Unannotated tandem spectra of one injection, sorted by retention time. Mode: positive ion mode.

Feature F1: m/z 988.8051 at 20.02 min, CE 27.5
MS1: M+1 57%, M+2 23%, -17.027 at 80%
strong (>30%): 91.948 91.954 110.951 389.659 662.387

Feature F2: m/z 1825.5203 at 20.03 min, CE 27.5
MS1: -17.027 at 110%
strong (>30%): 339.289 575.507 599.511 601.528 758.636 831.696 947.411 1349.496 1366.670 1432.459

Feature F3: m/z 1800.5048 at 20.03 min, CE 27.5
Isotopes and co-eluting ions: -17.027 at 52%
strong (>30%): 171.388 206.523 291.722 448.980 590.076 648.386 648.714 1417.316 1483.379 1653.527

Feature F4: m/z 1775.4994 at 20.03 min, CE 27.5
strong (>30%): 206.505 415.903 484.326 534.355 571.243 599.506 611.216 660.256 1168.764 1499.624

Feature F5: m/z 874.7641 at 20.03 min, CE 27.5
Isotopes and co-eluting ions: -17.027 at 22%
strong (>30%): 81.070 91.949 95.086 420.774
medium (5-30%): 93.070 184.074

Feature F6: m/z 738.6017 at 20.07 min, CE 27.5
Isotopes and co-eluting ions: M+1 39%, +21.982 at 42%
strong (>30%): 91.952 135.874 186.876 275.221 290.898 346.238 492.489 526.952 528.135 567.903

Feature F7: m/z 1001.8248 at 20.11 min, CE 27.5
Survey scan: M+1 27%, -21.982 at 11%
strong (>30%): 81.070 91.055 91.953 95.086 119.086 156.825 523.870 671.499 796.430 866.504

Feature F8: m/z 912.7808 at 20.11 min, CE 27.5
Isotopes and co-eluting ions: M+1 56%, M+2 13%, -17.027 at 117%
strong (>30%): 91.949 91.955 331.651
medium (5-30%): 81.100

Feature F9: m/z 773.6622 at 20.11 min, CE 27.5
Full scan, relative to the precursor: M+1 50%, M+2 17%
strong (>30%): 91.951 773.663
medium (5-30%): 73.890 77.082 109.148 253.975 414.852 437.869 759.218

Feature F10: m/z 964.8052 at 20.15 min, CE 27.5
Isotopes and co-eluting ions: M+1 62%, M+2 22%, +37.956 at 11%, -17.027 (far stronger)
strong (>30%): 91.953
medium (5-30%): 83.086 132.968 248.729

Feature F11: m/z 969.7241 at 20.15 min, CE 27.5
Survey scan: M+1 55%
strong (>30%): 91.949 901.731
medium (5-30%): 91.955 120.960 202.088 354.684 396.865 742.528

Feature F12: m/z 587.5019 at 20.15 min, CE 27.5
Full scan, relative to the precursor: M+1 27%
strong (>30%): 91.951 95.086 232.463
medium (5-30%): 123.548 127.815 128.380 138.622 164.514 211.070 421.569

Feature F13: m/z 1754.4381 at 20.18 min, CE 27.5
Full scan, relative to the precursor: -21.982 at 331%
strong (>30%): 901.733 977.762
medium (5-30%): 216.266 266.736 288.494 647.506 711.048 737.812 875.721 927.743

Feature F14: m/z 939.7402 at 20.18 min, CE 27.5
strong (>30%): 91.950 939.731
medium (5-30%): 81.040 146.001 151.906 283.951 368.190 405.968

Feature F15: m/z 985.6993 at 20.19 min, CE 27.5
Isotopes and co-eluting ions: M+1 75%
strong (>30%): 80.948 91.949 142.959 198.893 286.777 335.036 849.210 927.732

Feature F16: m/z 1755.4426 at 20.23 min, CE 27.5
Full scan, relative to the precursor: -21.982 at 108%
strong (>30%): 977.766 978.764
medium (5-30%): 265.490 343.749 348.862 420.669 492.710 842.786 953.716 1492.150

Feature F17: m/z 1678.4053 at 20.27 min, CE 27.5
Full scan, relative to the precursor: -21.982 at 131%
strong (>30%): 901.726 927.743
medium (5-30%): 549.491 550.495 575.503 576.510 601.521 602.526 645.491 799.682

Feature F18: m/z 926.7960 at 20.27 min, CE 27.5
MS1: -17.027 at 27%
strong (>30%): 67.055 68.058 81.070 91.949 91.954 94.074 95.086 109.102 603.520 750.971

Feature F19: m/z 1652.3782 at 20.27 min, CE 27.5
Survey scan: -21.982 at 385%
strong (>30%): 901.729
medium (5-30%): 549.484 550.494 573.486 574.497 575.506 576.514 577.517 602.520 645.496

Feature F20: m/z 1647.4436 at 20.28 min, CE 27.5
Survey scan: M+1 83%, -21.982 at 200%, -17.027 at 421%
strong (>30%): 189.240 247.103 259.937 263.419 299.063 359.029 504.521 550.950 1531.400

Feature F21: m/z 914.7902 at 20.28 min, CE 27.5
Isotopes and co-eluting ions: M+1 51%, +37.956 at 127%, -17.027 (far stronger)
strong (>30%): 91.949 264.270 577.025
medium (5-30%): 391.022

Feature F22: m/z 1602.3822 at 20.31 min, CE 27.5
strong (>30%): 799.685 825.704 826.701 851.713 852.714
medium (5-30%): 595.474 597.485 773.669 800.683 1356.604

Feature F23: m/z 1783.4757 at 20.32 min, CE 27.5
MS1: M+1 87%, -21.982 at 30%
strong (>30%): 601.518 602.521 623.508 877.730 901.728 902.730 903.740 927.740 928.751 953.765

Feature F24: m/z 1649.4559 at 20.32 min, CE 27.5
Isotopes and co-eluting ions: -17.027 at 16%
strong (>30%): 573.490 575.504 599.506 601.521
medium (5-30%): 495.444 521.463 523.472 547.476 549.492 577.519

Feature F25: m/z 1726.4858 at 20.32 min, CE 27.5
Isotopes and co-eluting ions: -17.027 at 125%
strong (>30%): 167.055 203.179 225.046 239.095 287.243 299.063 549.485 575.505 601.522 1492.924

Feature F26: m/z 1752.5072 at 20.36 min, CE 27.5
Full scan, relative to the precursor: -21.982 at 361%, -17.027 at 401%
strong (>30%): 575.505 599.509 601.523
medium (5-30%): 265.255 346.659 576.512 578.525 590.431 602.524 1346.953

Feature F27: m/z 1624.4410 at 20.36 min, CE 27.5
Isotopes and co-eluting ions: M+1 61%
strong (>30%): 575.503 576.509 599.504
medium (5-30%): 150.507 169.137 244.058 257.219 277.000 492.052 1009.909

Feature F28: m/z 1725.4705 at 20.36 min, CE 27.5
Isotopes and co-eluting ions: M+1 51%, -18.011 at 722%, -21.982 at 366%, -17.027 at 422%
strong (>30%): 225.043 239.095 299.063 357.068 360.028 447.978 586.802 601.525 802.149 1407.670

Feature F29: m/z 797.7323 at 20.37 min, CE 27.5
strong (>30%): 57.070 83.086 91.953 95.086 546.072
medium (5-30%): 168.175

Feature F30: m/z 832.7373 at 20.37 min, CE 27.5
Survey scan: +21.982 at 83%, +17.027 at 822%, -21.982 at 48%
strong (>30%): 91.949 95.086 461.344
medium (5-30%): 63.084 63.095 92.018

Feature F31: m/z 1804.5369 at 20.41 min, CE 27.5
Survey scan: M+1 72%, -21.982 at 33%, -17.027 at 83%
strong (>30%): 575.503 577.520 599.506 601.520 603.535 649.523
medium (5-30%): 135.117 265.253 576.508 602.523

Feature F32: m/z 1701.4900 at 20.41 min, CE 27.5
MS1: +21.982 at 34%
strong (>30%): 575.504 599.504 601.523
medium (5-30%): 263.237 549.495 550.495 573.490 576.512 600.509 602.525

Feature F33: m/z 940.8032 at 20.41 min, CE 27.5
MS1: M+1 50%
strong (>30%): 91.949
medium (5-30%): 85.102 91.956 129.878 711.856 877.717

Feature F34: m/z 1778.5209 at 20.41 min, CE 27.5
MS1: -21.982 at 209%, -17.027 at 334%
strong (>30%): 575.502 576.510 577.521 599.505
medium (5-30%): 263.236 578.530 600.511 601.522 623.505 649.523

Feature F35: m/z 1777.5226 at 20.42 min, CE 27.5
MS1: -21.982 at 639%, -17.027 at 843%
strong (>30%): 575.507 577.517 649.521
medium (5-30%): 181.969 239.237 265.254 381.347 559.866 599.503 605.333

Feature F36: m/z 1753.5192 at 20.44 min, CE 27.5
strong (>30%): 575.505 599.505 601.520
medium (5-30%): 121.101 135.117 263.237 265.253 576.511 600.510 602.524

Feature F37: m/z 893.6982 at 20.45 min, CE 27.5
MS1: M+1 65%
strong (>30%): 91.954 264.269 265.273 657.504
medium (5-30%): 65.035 124.932 136.147 505.439 612.607 827.920

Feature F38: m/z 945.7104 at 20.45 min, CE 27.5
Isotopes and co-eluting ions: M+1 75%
strong (>30%): 877.729
medium (5-30%): 91.951 130.152 566.962 575.501 597.486 599.507 621.485
weak (<5%): 408.029 900.686

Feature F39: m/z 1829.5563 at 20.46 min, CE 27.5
strong (>30%): 135.117 250.740 370.527 581.831 601.522 603.543 649.527 836.665 1113.781 1531.284

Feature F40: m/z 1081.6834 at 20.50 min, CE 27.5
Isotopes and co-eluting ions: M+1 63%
strong (>30%): 90.977 91.954 158.965
medium (5-30%): 91.948 195.996 226.953 375.855 559.666 707.829 855.987

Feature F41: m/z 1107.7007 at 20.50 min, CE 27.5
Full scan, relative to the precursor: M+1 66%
strong (>30%): 90.977 91.948 91.954 158.964
medium (5-30%): 128.035 226.953 328.396 772.423 790.521 1029.220

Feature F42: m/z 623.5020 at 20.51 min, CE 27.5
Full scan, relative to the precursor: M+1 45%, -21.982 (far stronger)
strong (>30%): 57.070 67.054 79.054 85.101 91.952 95.086 109.102 145.903 186.902 313.840

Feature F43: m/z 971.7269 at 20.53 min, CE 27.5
strong (>30%): 91.950 903.745
medium (5-30%): 73.998 91.100 176.998 236.735 237.184 326.803 465.886

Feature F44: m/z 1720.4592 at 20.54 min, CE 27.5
strong (>30%): 865.736 866.740 877.717 878.734 903.749
medium (5-30%): 877.577 904.747 929.763 930.753 1213.796

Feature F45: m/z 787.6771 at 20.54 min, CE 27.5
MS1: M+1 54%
strong (>30%): 91.952 184.074 787.677
medium (5-30%): 76.922 147.972 310.771

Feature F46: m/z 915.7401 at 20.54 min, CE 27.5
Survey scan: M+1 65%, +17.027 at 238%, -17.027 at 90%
strong (>30%): 91.950 915.735
medium (5-30%): 81.070 95.085 214.855 273.016 304.109 384.096 418.935 423.711

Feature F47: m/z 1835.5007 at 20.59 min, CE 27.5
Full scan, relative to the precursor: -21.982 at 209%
strong (>30%): 895.793 903.750 904.743 911.770 927.745 928.750 929.756 953.760 954.765 1792.433

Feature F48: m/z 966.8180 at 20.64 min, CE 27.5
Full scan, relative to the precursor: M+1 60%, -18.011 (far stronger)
strong (>30%): 91.950
medium (5-30%): 135.004 147.983 175.088 557.699 566.381

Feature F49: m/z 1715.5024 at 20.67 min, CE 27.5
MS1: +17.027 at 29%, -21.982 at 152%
strong (>30%): 903.743 904.746
medium (5-30%): 570.546 592.534 599.502 621.487 647.501 648.508 834.757 835.762

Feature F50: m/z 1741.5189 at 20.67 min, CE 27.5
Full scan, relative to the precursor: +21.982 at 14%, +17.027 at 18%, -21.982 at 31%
strong (>30%): 929.759 930.763
medium (5-30%): 603.540 625.518 626.527 647.504 834.759 835.763
weak (<5%): 339.290 648.510

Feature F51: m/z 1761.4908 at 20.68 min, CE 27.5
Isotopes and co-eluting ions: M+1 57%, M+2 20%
strong (>30%): 903.744 929.758 930.764
medium (5-30%): 647.507 853.730 879.746 880.753 904.744 955.777 956.782

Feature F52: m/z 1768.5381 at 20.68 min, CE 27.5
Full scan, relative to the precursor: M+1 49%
strong (>30%): 955.773 956.783
medium (5-30%): 130.610 178.850 398.905 617.085 699.531 768.305 1233.599 1425.479

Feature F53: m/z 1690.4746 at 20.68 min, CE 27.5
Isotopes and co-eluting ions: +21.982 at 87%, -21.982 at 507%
strong (>30%): 570.550 571.550 575.504 576.506 577.512 603.535 604.539 877.720 878.727 879.744

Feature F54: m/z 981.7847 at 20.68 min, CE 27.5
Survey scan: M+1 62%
strong (>30%): 981.789
medium (5-30%): 89.015 91.948 91.954 292.105 623.503 699.534 852.885

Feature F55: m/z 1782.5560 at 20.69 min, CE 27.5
strong (>30%): 135.117 265.254 337.280 339.291 575.507 577.522 601.521 603.536 604.539 834.753

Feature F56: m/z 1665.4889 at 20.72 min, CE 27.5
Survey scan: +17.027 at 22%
strong (>30%): 834.757 835.759 853.728 854.732
medium (5-30%): 549.489 570.549 571.472 575.507 592.532 597.488

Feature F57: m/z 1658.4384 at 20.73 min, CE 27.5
strong (>30%): 827.713 853.727 879.744
medium (5-30%): 571.470 575.510 577.521 597.492 599.507 801.702 1645.234

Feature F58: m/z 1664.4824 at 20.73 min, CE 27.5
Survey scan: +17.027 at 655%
strong (>30%): 550.495 570.552 571.556 572.556 575.508 576.509 577.513 833.756 853.731
medium (5-30%): 578.526

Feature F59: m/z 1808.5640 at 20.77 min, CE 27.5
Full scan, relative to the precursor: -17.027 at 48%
strong (>30%): 577.522 578.521 601.522 603.534
medium (5-30%): 339.291 575.506 602.526 604.542 651.539 1349.713

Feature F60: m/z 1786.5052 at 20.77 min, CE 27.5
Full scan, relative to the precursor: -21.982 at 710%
strong (>30%): 601.519 602.525 603.532 604.538 879.747 929.761
medium (5-30%): 577.522 599.507 605.545 955.780

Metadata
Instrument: Thermo Q Exactive Orbitrap
Study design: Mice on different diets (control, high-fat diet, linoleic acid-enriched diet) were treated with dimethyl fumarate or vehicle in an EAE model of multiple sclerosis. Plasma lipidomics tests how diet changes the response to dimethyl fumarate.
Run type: pooled QC
Sample: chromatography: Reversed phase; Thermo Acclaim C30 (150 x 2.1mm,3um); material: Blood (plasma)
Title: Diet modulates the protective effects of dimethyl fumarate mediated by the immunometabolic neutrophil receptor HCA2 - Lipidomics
